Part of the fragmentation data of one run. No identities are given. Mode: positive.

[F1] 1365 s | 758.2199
281.051  100
299.061  93
149.045  73
359.028  71
341.018  69
415.036  65
184.073  62
355.070  54
221.084  50
225.043  34
239.095  21
429.089  20
344.976  20
285.009  16
167.055  13
147.066  12
326.966  11
475.004  7
207.032  6
223.063  5
266.999  5
400.983  4
503.109  4
295.103  4
460.951  3
342.998  2
283.030  2
209.012  2

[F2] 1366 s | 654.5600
356.280  100
465.375  82
357.271  72
493.400  56
464.393  52
355.304  52
492.423  29
637.465  15
463.421  15
491.403  7
619.488  7
264.294  2

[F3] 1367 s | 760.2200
184.073  100
149.045  25
281.051  23
299.062  22
221.084  17
341.017  15
283.049  13
417.034  13
359.028  12
225.043  11
301.059  11
300.062  11
343.016  10
361.027  10
415.036  9
282.051  8
355.071  8
357.068  8
360.028  8
416.037  8
342.018  7
239.096  6
285.009  6
344.975  5
147.066  5
185.077  4
356.070  4
151.042  4
167.056  4
150.043  4
222.085  4
346.975  3
223.080  3
125.000  3
227.039  3
226.043  3

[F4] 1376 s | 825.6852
184.082  100
766.721  33
807.728  21
765.799  4
642.758  2
185.027  2

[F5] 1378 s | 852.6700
184.032  100
185.019  25
793.631  21
792.595  8
186.034  5
809.633  3
565.581  3
669.594  2

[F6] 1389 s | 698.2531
221.084  100
225.043  79
149.045  54
239.095  41
299.061  38
281.051  38
295.103  29
207.032  14
369.122  11
355.070  10
167.055  9
147.065  8
209.012  5
313.113  4
285.010  3
227.022  3
341.017  2
359.028  2

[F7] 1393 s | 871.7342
787.693  100
813.418  61
688.674  22
268.091  20
269.189  19
250.018  17
689.714  12
854.369  12
184.115  10
632.415  8
786.694  7
772.927  7
687.643  5
853.571  5
251.174  4
784.264  3
633.372  3
451.377  2

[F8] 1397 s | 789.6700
184.042  100
185.029  23
771.724  21
186.053  9
770.707  5

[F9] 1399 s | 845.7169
184.073  100
104.107  21
268.131  16
185.076  14
319.322  5
389.406  4
351.844  4
228.077  4
590.595  4
512.238  4
821.886  4
257.308  4
544.972  4
130.012  4
237.749  3

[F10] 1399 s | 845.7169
761.669  100
184.063  91
836.306  91
268.152  88
630.732  73
827.404  53
460.427  51
815.941  51
787.791  39
461.452  36
269.152  36
816.683  32
828.416  28
774.571  24
607.501  23
785.891  21
521.537  19
612.575  19
385.326  18
386.283  17
837.199  13
185.024  13
780.894  13
631.960  13
491.537  12
789.260  12
793.135  11
702.759  11
530.307  10
531.471  9
594.929  9
837.807  9
520.904  9
760.670  9
754.195  8
758.863  7

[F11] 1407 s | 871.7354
184.073  100
185.077  23
186.078  13
104.107  8
268.131  8
688.626  6
300.151  3
125.000  3
837.271  3
432.687  3
387.169  3
840.652  3
233.212  3
355.816  3
725.345  3
702.484  3
707.076  3
321.258  2
187.169  2
179.160  2
107.126  2

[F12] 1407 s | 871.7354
813.757  100
812.578  74
795.810  40
787.703  33
184.133  29
688.689  21
185.076  20
853.855  19
268.237  16
795.091  16
633.732  10
835.963  7
793.994  7
786.664  6
635.484  6
826.657  6
639.444  6
854.944  5
631.752  5
186.093  5
836.757  5
486.565  5
767.950  4
852.620  4
689.582  4
573.658  4
487.586  4
739.863  4
800.884  4
590.490  3
521.532  3
524.310  3
726.133  3
783.704  3
632.692  3
751.802  3

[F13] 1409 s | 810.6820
627.588  100
626.585  50
184.073  47
751.580  44
750.576  20
146.982  16
264.269  11
605.603  2

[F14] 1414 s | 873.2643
813.663  100
814.553  53
812.684  8
689.750  8
268.267  7
788.809  7
843.280  6
855.698  5
269.192  4
690.514  4
815.294  4
607.439  4
755.726  3
787.731  3
748.736  3
728.634  3
795.729  3
184.138  2
599.483  2
601.233  2

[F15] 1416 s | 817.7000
184.041  100
185.047  26
799.674  11
186.068  8
774.602  2

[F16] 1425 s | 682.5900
493.376  100
384.305  94
385.273  72
492.398  66
383.309  48
491.399  18
465.451  14
665.649  12
521.443  11
464.355  11
647.544  7
520.454  6
463.462  4

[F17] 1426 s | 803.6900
184.074  100
185.049  19
784.716  17
785.735  9
186.027  3

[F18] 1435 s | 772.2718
221.084  100
225.043  72
149.045  49
239.095  39
281.051  36
299.061  34
295.103  21
207.032  13
184.073  11
355.069  10
147.066  9
167.055  9
369.122  8
209.011  5
227.022  3
285.009  3
313.114  3
341.019  3

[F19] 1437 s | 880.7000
184.072  100
185.085  20
186.073  5
593.556  3
821.799  2

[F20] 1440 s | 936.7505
878.709  100
851.798  34
936.746  31
877.822  16
854.697  12
237.131  12
655.584  10
876.673  10
824.764  7
825.977  7
402.279  5
853.870  5
657.811  5
852.797  5
838.785  4
574.592  4
663.840  4
879.841  4
904.942  3
681.152  3
445.041  3
918.086  3
614.645  3
873.547  3
835.422  3
533.994  2
833.661  2
827.654  2
374.275  2

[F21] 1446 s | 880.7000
184.060  100
185.086  23
880.689  14
821.695  8
186.082  6
820.683  4
697.693  2
819.649  2
593.558  2

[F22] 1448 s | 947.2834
878.706  100
864.782  80
887.806  61
929.910  55
884.616  48
889.218  48
865.719  45
574.779  44
871.070  30
619.703  29
891.540  27
886.803  27
826.840  23
763.733  23
740.080  22
562.503  22
928.848  20
783.787  20
876.714  19
665.620  19
708.710  17
861.714  17
762.814  16
849.480  16
561.506  15
869.789  14
797.931  14
667.633  14
548.538  13
396.139  13
911.803  13
915.576  12
690.958  12
317.196  11
549.529  11
644.379  10

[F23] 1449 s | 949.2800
863.665  100
864.783  77
888.741  51
866.675  37
867.677  35
931.638  29
837.741  24
809.685  19
889.510  13
709.697  11
861.414  11
801.053  11
642.536  10
804.875  9
731.534  8
574.769  7
897.974  6
839.632  5
746.076  5
913.203  5
644.553  5
930.502  5
421.908  4
756.792  3
671.832  3
892.863  3
905.951  3
570.595  3
907.469  3
636.521  3
530.467  3
634.782  2

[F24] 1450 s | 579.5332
239.213  100
267.220  69
137.074  17
249.231  17
123.150  13
151.122  11
221.248  8
165.206  8
125.130  5
325.390  4
323.293  4
295.295  4
139.138  3
179.197  3
297.264  2
268.255  2
193.225  2

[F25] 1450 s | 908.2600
184.073  100
355.070  99
221.084  88
149.045  71
359.028  70
341.018  65
357.068  60
299.061  60
225.043  58
281.051  52
356.070  48
285.009  39
343.016  38
361.026  32
429.089  32
239.095  30
342.019  30
360.029  26
431.086  24
185.077  24
222.085  20
223.080  19
300.061  19
283.047  17
282.051  16
415.034  15
301.058  14
186.078  12
400.984  12
226.044  11
287.007  11
402.981  11
167.056  10
286.011  10
147.066  10
266.998  9

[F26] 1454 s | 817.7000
184.037  100
799.703  27
185.051  27
186.059  10

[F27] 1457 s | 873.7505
815.700  100
789.703  42
268.191  22
428.043  20
184.084  18
790.747  13
690.568  13
575.424  12
814.697  12
820.250  12
702.878  9
813.633  9
837.692  9
432.435  8
705.535  8
431.442  7
785.718  7
856.192  7
488.552  6
526.509  6
825.644  6
635.337  5
743.548  4
602.349  4
838.636  4
593.313  4
788.890  4
590.806  4
787.084  3
269.186  3
595.319  3
621.465  3

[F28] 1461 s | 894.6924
184.020  100
894.696  21
836.662  18
608.534  6
614.597  6
835.620  4
834.706  4
526.306  2

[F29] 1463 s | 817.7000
184.038  100
799.712  31
185.051  29
186.066  11

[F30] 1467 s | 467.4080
155.069  100
239.197  87
467.403  64
137.083  16
109.025  15
123.131  14
221.214  7
111.138  5
164.996  5
151.126  5
240.137  5
156.068  3
211.270  2

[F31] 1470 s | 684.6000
495.450  100
384.337  81
494.472  70
385.317  58
383.363  42
667.626  24
493.479  17
467.425  13
666.680  12
523.484  11
466.433  10
522.492  7
465.480  3

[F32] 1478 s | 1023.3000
938.720  100
1005.582  59
948.944  41
965.762  39
840.325  32
881.996  22
575.128  20
849.762  20
933.965  19
922.044  18
977.911  14
839.375  14
927.997  14
899.857  11
712.570  7
308.182  7

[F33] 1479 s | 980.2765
281.051  100
221.084  95
359.028  92
355.070  90
299.061  87
341.018  81
149.045  81
225.043  63
415.037  45
285.009  32
239.095  32
429.089  26
344.975  18
167.055  17
400.984  15
147.066  13
207.032  13
266.999  9
326.965  9
475.000  8
418.994  8
295.106  7
503.105  4
676.362  4
257.914  3
561.159  3
396.282  3
254.157  3
644.295  3
207.812  3
193.864  3
342.239  3
186.136  3
92.925  3
358.963  3

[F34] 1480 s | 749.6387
749.645  100
625.640  43
731.927  18
431.452  17
626.726  13
667.706  10
545.703  8
409.405  8
691.646  8
679.602  7
475.400  6
639.634  6
203.234  6
567.617  6
693.615  6
411.378  6
393.393  6
407.414  5
681.704  5
513.443  5
285.285  5
201.185  5
629.834  5
689.663  5
325.386  5
308.304  5
531.605  5
528.269  5
543.614  4
623.485  4
673.449  4
587.659  4
588.643  4
435.522  4
247.278  4
497.559  4

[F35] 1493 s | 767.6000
486.388  100
485.445  58
622.547  40
487.374  21
621.611  10
623.518  10
464.410  8
463.417  5
484.476  5
600.560  5
488.402  5
483.391  2
465.413  2

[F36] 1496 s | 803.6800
184.073  100
185.077  14
186.077  4
125.000  3
415.286  3
755.406  3
329.005  3
123.144  3
632.057  2
124.881  2
588.226  2
134.952  2

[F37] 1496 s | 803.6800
771.611  100
183.993  88
743.650  49
786.632  40
784.828  30
507.333  29
547.478  28
745.392  28
785.685  26
519.446  22
617.640  20
185.011  17
463.448  12
631.628  11
773.337  11
759.705  10
493.481  9
750.666  8
533.625  8
747.728  7
505.796  7
760.510  7
186.077  6
545.529  6
532.980  6
671.611  6
746.828  6
784.055  6
497.465  6
662.726  6
579.437  6
517.203  6
621.304  6
477.317  6
502.496  6
523.417  6

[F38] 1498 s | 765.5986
485.358  100
621.487  54
483.346  40
487.365  36
463.347  11
599.614  7
486.435  6
465.358  4
461.441  4
622.495  3
593.492  2

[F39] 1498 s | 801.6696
184.075  100
783.836  36
741.723  13
714.662  9
396.149  9
769.762  6
784.733  5
450.913  5
614.268  5
677.465  4
783.164  4
523.631  4
641.635  4
773.109  4
503.534  3
545.499  3
658.877  3
678.502  3
757.511  2
538.618  2
765.581  2

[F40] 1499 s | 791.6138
791.620  100
513.369  30
511.370  30
619.471  27
597.483  3
491.377  3
489.340  3
512.404  2
620.460  2
514.373  2
534.410  2
647.482  2
485.400  2
646.481  1
462.428  1
301.232  1
533.319  1
351.197  1
461.346  1
773.650  1

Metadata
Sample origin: Homo sapiens
MS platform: LTQ Velos ETD
Sample: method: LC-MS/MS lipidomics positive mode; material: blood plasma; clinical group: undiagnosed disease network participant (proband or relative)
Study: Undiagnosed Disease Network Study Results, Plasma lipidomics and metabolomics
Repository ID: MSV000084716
